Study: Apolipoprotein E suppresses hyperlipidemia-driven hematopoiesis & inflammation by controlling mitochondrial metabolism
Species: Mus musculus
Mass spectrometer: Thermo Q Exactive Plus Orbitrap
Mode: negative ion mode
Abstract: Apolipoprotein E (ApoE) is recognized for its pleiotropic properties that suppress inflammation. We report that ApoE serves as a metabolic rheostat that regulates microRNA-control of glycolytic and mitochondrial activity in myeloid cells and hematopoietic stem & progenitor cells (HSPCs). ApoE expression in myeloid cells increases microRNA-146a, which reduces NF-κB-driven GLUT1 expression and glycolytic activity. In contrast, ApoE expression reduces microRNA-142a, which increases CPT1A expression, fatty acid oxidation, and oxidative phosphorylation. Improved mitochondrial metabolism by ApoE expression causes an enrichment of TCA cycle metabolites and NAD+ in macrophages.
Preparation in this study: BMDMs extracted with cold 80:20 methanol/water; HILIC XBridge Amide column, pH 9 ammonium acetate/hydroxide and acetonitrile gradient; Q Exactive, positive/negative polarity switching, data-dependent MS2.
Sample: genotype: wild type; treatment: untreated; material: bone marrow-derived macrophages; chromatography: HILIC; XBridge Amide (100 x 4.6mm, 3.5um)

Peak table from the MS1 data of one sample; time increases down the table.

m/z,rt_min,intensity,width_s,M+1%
191.0565,5.45,6.2e4,51,-
301.6836,5.45,5.8e4,8,-
288.0644,5.45,4.7e4,20,-
209.7877,5.45,4.6e4,12,-
176.9051,5.48,1.4e5,43,-
163.8406,5.48,6.2e4,43,-
166.0512,5.51,1.4e5,31,-
268.9856,5.54,1.2e5,29,-
202.1169,5.54,1.0e5,107,-
264.7427,5.54,9.3e4,43,-
226.7612,5.54,8.7e4,27,-
173.1261,5.54,6.5e4,22,-
175.1227,5.54,5.6e4,24,-
138.0563,5.54,5.1e4,17,-
135.9211,5.54,4.9e4,14,-
209.0950,5.54,4.6e4,36,-
120.0206,5.54,4.4e4,20,-
187.0615,5.56,1.1e6,155,-
178.8156,5.56,5.0e5,43,-
176.8176,5.56,3.0e5,44,-
180.8133,5.56,2.4e5,51,-
286.9782,5.56,1.4e5,43,-
174.9071,5.56,1.2e5,43,-
207.1029,5.56,9.9e4,25,-
253.0755,5.56,7.9e4,51,-
554.3483,5.56,7.9e4,9,-
119.0395,5.56,7.3e4,31,-
236.9531,5.56,7.1e4,61,-
137.0359,5.56,5.6e4,14,-
332.8599,5.56,5.5e4,17,-
215.0151,5.59,5.7e5,106,-
266.7409,5.59,2.2e5,36,-
228.1607,5.59,1.9e5,24,-
266.9876,5.59,1.2e5,27,-
255.7359,5.59,7.0e4,25,-
121.9442,5.59,5.0e4,12,-
199.0979,5.62,1.1e6,54,11
500.2787,5.62,4.0e5,10,23
194.0131,5.62,2.4e5,58,-
259.1917,5.62,1.8e5,58,-
225.1136,5.62,1.7e5,58,-
145.0448,5.62,1.1e5,22,-
307.1127,5.62,1.0e5,31,-
363.0680,5.62,9.4e4,37,-
270.7382,5.62,8.2e4,29,-
217.0178,5.62,7.8e4,37,-
330.8620,5.62,6.3e4,27,-
99.0088,5.62,6.1e4,51,-
192.9589,5.62,5.2e4,12,-
181.0352,5.62,4.9e4,17,-
231.1240,5.65,5.4e5,65,13
209.0458,5.65,4.0e5,36,10
254.8823,5.65,3.5e5,41,-
252.8845,5.65,3.3e5,44,-
179.0717,5.65,2.2e5,68,-
218.9520,5.65,1.3e5,50,-
267.0719,5.65,1.3e5,66,-
121.1686,5.65,1.0e5,12,-
327.0911,5.65,1.0e5,39,-
158.9116,5.65,1.0e5,9,-
137.0279,5.65,9.2e4,65,-
136.8778,5.65,9.0e4,48,-
77.0399,5.65,8.7e4,26,-
120.8906,5.65,6.2e4,12,-
255.0875,5.65,6.0e4,14,-
214.7835,5.65,5.0e4,10,-
306.9939,5.68,1.5e5,27,-
284.9803,5.68,1.5e5,48,-
308.9918,5.68,1.3e5,27,-
173.1256,5.68,6.6e4,12,-
216.1325,5.68,5.3e4,20,-
177.0560,5.71,4.4e5,53,11
133.0661,5.71,3.8e5,43,-
163.0403,5.71,2.5e5,44,-
203.0330,5.71,1.8e5,32,-
324.9521,5.71,1.4e5,48,-
216.9540,5.71,1.3e5,48,-
121.0251,5.71,1.0e5,63,-
269.1066,5.73,8.6e4,60,-
125.0610,5.76,3.4e5,80,-
171.8480,5.76,1.7e5,51,-
263.0443,5.76,1.1e5,36,-
159.9395,5.76,8.1e4,58,-
351.1487,5.76,6.4e4,21,-
142.0412,5.76,5.8e4,24,-
95.0252,5.76,5.4e4,12,-
181.0543,5.76,5.3e4,12,-
213.0773,5.79,3.8e5,72,-
141.0923,5.79,2.2e5,63,-
295.1226,5.79,1.1e5,21,-
123.0123,5.79,9.2e4,62,-
153.0229,5.79,8.4e4,44,-
119.0316,5.79,7.9e4,26,-
180.0156,5.79,6.9e4,12,-
303.1455,5.82,2.8e5,48,-
399.0888,5.82,5.9e4,9,-
121.0141,5.82,5.5e4,29,-
209.0952,5.82,5.0e4,14,-
278.9886,5.82,4.8e4,19,-
231.1604,5.85,5.8e5,70,-
320.9573,5.85,4.0e5,51,-
277.1661,5.85,1.7e5,22,-
173.1257,5.85,7.7e4,14,-
236.9179,5.85,6.0e4,32,-
363.1125,5.85,5.6e4,14,-
156.9858,5.85,5.5e4,27,-
362.9580,5.85,5.4e4,12,-
138.0199,5.85,4.7e4,12,-
217.1448,5.88,4.4e5,72,-
167.8518,5.88,3.5e5,51,-
271.0954,5.88,1.2e5,61,-
158.9953,5.88,8.9e4,70,-
191.1080,5.88,8.5e4,73,-
140.8421,5.88,6.4e4,19,-
124.0018,5.88,5.9e4,44,-
247.0746,5.88,5.2e4,19,-
169.0873,5.91,1.0e6,51,11
145.0450,5.91,1.8e5,24,-
125.0974,5.91,1.5e5,56,-
165.0785,5.91,1.2e5,24,-
387.0892,5.91,8.6e4,33,-
401.1632,5.91,7.4e4,28,-
169.8499,5.94,5.0e5,53,-
145.2329,5.94,1.9e5,16,-
165.0560,5.94,1.8e5,73,-
320.9840,5.94,1.3e5,21,-
119.1705,5.94,9.2e4,21,-
145.0979,5.94,8.0e4,21,-
128.0719,5.94,7.2e4,19,-
173.3559,5.94,6.5e4,21,-
157.1960,5.94,6.1e4,19,-
285.0983,5.94,5.9e4,10,-
444.0527,5.94,5.9e4,19,-
125.0358,5.94,5.4e4,29,-
149.0610,5.94,5.3e4,21,-
114.9364,5.97,4.2e5,31,-
289.1296,5.97,3.0e5,106,-
145.0569,5.97,1.7e5,35,-
145.0559,5.97,1.5e5,39,-
183.1394,5.97,1.4e5,31,-
344.0179,5.97,8.1e4,19,-
145.0585,5.97,7.7e4,29,-
442.0548,5.97,7.2e4,19,-
137.0013,5.97,6.8e4,12,-
202.0267,5.97,5.0e4,22,-
171.0304,5.99,2.6e5,43,-
294.9315,5.99,2.1e5,28,-
248.9735,5.99,1.3e5,146,-
162.0855,5.99,1.0e5,50,-
181.0873,5.99,8.8e4,43,-
346.0159,5.99,8.4e4,12,-
174.0856,5.99,8.3e4,44,-
165.8377,5.99,7.4e4,17,-
267.0541,5.99,5.3e4,16,-
225.0759,5.99,5.2e4,12,-
172.0620,5.99,4.9e4,43,-
215.8250,6.02,8.3e4,43,-
333.1925,6.02,8.2e4,41,-
102.0561,6.02,7.9e4,150,-
357.1563,6.05,7.3e5,16,22
185.0459,6.05,3.9e5,55,-
140.9867,6.05,3.5e5,28,-
245.1033,6.05,3.2e5,50,-
261.0983,6.05,2.6e5,48,-
296.9294,6.05,2.3e5,21,-
277.1295,6.05,2.0e5,79,-
287.1141,6.05,1.4e5,58,-
60.0180,6.05,1.3e5,24,-
318.9861,6.05,1.1e5,35,-
328.1409,6.05,1.1e5,10,-
214.1453,6.05,1.0e5,61,-
309.0170,6.05,1.0e5,31,-
191.0565,6.05,1.0e5,61,-
254.9685,6.05,9.7e4,104,-
361.1876,6.05,9.2e4,28,-
307.0191,6.05,8.5e4,31,-
317.1250,6.05,8.3e4,51,-
167.0385,6.05,8.0e4,31,-
284.0052,6.05,7.2e4,16,-
319.1767,6.05,6.9e4,33,-
279.1010,6.05,5.6e4,16,-
231.0877,6.08,1.1e6,38,-
173.0458,6.08,9.2e5,56,7
217.1084,6.08,8.7e5,51,12
219.1241,6.08,8.1e5,24,10
179.0353,6.08,7.7e5,31,21
203.0565,6.08,7.2e5,44,-
126.0563,6.08,6.0e5,57,-
193.0873,6.08,5.9e5,60,14
228.1326,6.08,4.8e5,24,-
259.1190,6.08,4.6e5,45,-
219.0877,6.08,3.7e5,53,-
158.9123,6.08,3.2e5,50,-
160.9117,6.08,2.6e5,60,-
134.0542,6.08,1.6e5,44,-
275.1503,6.08,1.6e5,61,-
215.0565,6.08,1.5e5,50,-
263.1138,6.08,1.3e5,39,-
213.8262,6.08,1.2e5,31,-
319.1406,6.08,1.1e5,43,-
